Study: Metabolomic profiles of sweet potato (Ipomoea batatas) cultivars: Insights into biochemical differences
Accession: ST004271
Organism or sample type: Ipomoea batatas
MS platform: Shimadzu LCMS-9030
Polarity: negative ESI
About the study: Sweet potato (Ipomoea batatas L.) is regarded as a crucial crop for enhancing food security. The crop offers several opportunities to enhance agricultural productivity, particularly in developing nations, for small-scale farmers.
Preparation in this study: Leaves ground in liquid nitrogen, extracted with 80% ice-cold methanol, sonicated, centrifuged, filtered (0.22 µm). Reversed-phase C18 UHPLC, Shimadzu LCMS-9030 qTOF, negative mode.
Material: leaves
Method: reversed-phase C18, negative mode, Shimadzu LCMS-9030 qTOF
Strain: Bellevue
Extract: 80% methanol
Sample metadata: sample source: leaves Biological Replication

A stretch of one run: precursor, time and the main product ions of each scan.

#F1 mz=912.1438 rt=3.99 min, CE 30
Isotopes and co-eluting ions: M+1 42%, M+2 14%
315.0526[27]; 316.0556[16]; 395.0093[100]; 396.0114[70]

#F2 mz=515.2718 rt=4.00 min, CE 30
135.0448[24]; 155.0345[5]; 161.0242[6]; 173.0453[98]; 179.0347[100]; 191.0562[80]; 353.0884[33]

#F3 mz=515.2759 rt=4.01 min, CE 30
135.0448[23]; 137.0242[4]; 155.0348[5]; 161.0243[5]; 173.0454[97]; 179.0348[100]; 191.0561[77]; 353.0881[32]

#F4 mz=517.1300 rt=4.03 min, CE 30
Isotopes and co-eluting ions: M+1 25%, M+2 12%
133.0293[9]; 135.0445[10]; 161.0241[100]; 173.0454[25]; 174.0483[15]; 175.0518[8]; 179.0348[34]; 180.0382[14]; 181.0398[11]; 191.0555[23]; 192.0594[13]; 193.0613[11]; 354.0915[5]; 355.0933[10]; 473.1462[12]

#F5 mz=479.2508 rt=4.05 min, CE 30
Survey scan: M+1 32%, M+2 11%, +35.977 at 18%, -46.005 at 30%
113.0232[100]

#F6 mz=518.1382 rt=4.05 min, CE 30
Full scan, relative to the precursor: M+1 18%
133.0287[18]; 135.0443[11]; 161.0244[100]; 162.0276[49]; 173.0460[15]; 174.0485[10]; 175.0506[11]; 176.0517[4]; 179.0352[14]; 180.0378[9]; 181.0406[8]; 191.0551[6]; 192.0605[4]; 193.0580[5]; 355.0954[4]; 474.1486[24]; 515.1197[3]

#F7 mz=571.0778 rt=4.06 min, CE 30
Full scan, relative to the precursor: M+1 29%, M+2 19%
161.0244[4]; 241.0050[4]; 314.0430[24]; 329.0668[100]; 571.0772[4]

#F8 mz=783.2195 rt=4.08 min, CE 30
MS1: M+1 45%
267.0910[100]

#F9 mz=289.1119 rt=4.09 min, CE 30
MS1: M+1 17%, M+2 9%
134.0366[24]; 289.1114[100]

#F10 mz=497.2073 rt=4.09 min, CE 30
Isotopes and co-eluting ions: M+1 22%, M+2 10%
129.0199[2]; 161.0240[8]; 177.0405[17]; 213.0077[4]; 256.9974[32]; 451.3382[2]; 497.2072[100]

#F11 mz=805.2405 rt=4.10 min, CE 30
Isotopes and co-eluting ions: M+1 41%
289.0746[5]; 289.1121[100]; 289.2174[3]

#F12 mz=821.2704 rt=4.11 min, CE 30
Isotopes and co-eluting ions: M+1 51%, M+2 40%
289.1118[100]; 289.2073[3]

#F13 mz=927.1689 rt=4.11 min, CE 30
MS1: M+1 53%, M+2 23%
315.0517[100]; 315.1562[4]; 395.0088[97]; 395.1347[4]

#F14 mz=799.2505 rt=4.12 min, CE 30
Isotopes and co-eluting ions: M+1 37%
267.0911[100]

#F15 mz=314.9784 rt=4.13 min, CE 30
121.0302[26]; 149.0240[7]; 165.0187[100]; 216.0433[6]; 227.0347[13]; 243.0294[10]; 244.0424[10]; 271.0244[10]; 272.0295[17]; 300.0279[37]

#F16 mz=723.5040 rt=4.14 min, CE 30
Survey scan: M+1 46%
289.1132[9]; 677.4989[100]

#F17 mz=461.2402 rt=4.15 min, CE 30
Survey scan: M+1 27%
137.0237[100]

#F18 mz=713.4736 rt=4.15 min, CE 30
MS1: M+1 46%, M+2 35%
289.1139[5]; 395.0083[4]; 677.4965[5]; 713.4765[100]

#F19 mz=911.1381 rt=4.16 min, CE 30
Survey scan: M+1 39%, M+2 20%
315.0510[100]; 395.0083[89]

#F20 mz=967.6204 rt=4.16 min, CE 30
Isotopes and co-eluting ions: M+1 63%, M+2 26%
289.1116[100]

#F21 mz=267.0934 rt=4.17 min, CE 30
141.1304[57]; 187.1343[100]

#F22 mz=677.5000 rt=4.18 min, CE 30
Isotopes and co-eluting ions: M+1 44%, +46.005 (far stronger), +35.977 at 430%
353.0876[9]; 451.3273[7]; 515.1234[11]; 677.4981[100]

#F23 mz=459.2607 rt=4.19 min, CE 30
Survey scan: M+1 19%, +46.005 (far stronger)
146.2458[100]

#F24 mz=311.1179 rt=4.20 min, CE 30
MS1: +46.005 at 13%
113.0984[100]

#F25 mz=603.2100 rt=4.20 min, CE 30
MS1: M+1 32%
173.0453[100]; 191.0557[22]; 223.1335[17]; 267.1243[20]; 441.1779[32]

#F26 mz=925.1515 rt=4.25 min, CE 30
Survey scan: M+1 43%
314.0421[3]; 329.0666[28]; 409.0246[100]

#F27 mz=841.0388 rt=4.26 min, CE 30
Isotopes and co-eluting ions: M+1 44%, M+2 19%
314.0436[6]; 329.0672[67]; 409.0241[100]; 431.0062[31]

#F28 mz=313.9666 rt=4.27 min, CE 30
199.0391[10]; 226.0253[6]; 227.0372[7]; 242.0255[5]; 243.0324[8]; 271.0247[100]; 299.0211[31]

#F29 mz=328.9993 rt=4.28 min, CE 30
199.0395[5]; 243.0292[3]; 271.0251[78]; 299.0196[100]; 314.0426[11]

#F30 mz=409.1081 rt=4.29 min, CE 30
271.0250[11]; 299.0200[65]; 314.0436[100]; 329.0669[8]

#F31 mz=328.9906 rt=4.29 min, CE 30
227.0336[5]; 243.0312[5]; 271.0257[89]; 299.0196[100]; 314.0433[10]

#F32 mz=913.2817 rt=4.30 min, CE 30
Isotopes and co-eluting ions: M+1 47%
314.0465[4]; 329.0670[33]; 409.0240[100]; 410.0273[4]; 411.0230[4]

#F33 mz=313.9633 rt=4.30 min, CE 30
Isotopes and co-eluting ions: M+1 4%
168.9232[3]; 171.0426[8]; 187.0405[4]; 215.0318[7]; 227.0357[14]; 243.0280[7]; 271.0252[100]; 299.0200[48]

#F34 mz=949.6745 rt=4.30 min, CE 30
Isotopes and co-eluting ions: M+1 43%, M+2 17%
903.6673[100]; 903.8416[5]; 903.8654[3]; 949.6747[14]

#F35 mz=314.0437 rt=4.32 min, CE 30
171.0441[9]; 199.0398[9]; 215.0336[7]; 226.0270[5]; 227.0366[9]; 243.0305[8]; 270.0176[4]; 271.0255[100]; 299.0197[30]

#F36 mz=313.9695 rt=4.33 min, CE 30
160.9870[5]; 187.0395[3]; 199.0389[14]; 201.0211[8]; 207.0592[6]; 226.0266[5]; 227.0357[5]; 243.0298[8]; 271.0256[100]; 299.0189[44]

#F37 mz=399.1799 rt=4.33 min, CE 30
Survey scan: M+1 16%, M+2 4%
199.1337[100]; 199.2159[3]

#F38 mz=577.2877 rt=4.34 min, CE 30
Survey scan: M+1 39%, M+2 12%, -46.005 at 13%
101.0235[50]; 113.0237[19]; 131.0344[32]; 149.0461[100]; 161.0247[82]; 191.0560[27]; 251.0804[11]; 531.2822[54]

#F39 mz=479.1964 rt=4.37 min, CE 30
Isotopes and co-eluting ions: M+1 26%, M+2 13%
138.9696[2]; 150.9712[2]; 177.0408[27]; 180.9799[2]; 213.0078[7]; 256.9965[26]; 395.1364[5]; 433.0067[5]; 479.1965[100]

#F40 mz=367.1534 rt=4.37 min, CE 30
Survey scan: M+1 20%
155.1470[3]; 181.1225[5]; 199.1337[100]

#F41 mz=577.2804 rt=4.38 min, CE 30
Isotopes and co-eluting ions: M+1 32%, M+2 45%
101.0230[13]; 113.0237[3]; 131.0341[14]; 149.0474[21]; 161.0240[100]; 161.0455[7]; 191.0554[9]; 399.2418[10]; 531.2793[42]

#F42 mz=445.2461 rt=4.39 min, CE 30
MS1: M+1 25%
161.0260[100]

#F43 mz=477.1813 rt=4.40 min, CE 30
241.0016[3]; 299.0585[3]; 313.0344[20]; 314.0461[19]; 324.0203[3]; 329.0682[10]; 336.0269[4]; 351.0484[4]; 375.7508[6]; 415.9832[11]; 431.0069[21]; 477.1819[100]

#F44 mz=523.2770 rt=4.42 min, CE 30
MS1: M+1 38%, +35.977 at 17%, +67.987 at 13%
215.1663[7]; 359.2070[15]; 377.2190[87]; 523.2787[100]

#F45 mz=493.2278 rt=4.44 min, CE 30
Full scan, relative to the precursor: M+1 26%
101.0235[19]; 135.0444[21]; 161.0255[100]; 180.0677[99]; 447.2190[39]

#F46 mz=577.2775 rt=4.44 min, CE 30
101.0235[13]; 131.0354[12]; 149.0449[23]; 161.0245[100]; 179.0335[25]; 531.2821[66]

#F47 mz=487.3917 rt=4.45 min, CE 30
161.0245[100]

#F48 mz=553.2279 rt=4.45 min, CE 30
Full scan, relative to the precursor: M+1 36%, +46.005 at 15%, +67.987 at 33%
127.0004[100]; 184.0325[13]; 467.2259[23]

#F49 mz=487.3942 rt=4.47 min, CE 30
113.0227[39]; 161.0235[100]

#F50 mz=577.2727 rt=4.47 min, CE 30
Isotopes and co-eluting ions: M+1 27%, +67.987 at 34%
161.0242[85]; 531.2838[29]; 577.2656[100]

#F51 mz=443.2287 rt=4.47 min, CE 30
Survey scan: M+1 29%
121.8919[97]; 175.5606[100]

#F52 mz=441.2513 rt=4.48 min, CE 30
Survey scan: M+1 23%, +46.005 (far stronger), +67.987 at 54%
193.8987[100]

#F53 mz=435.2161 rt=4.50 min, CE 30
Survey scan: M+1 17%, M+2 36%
105.9148[100]

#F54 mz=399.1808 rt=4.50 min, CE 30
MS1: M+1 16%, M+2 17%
199.1344[100]

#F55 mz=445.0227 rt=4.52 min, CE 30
246.0820[100]

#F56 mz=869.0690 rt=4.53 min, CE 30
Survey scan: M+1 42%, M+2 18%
343.0830[70]; 423.0397[100]; 445.0239[31]; 527.0243[16]

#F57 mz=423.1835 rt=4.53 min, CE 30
285.0413[4]; 313.0356[78]; 328.0593[100]; 328.1731[5]; 343.0829[26]

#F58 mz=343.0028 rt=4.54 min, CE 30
270.0215[22]; 285.0431[41]; 313.0346[100]

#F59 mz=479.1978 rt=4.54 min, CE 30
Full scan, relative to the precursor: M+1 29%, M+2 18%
177.0404[26]; 241.0018[3]; 256.9971[30]; 445.8320[3]; 479.1971[100]

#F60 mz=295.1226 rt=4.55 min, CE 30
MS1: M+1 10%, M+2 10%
215.1666[100]

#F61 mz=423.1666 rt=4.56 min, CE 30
285.0412[5]; 313.0357[79]; 328.0592[100]; 328.1745[5]; 343.0826[25]

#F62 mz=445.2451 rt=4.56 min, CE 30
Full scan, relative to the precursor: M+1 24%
325.0739[100]

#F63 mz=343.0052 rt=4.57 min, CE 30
285.0417[30]; 313.0355[100]
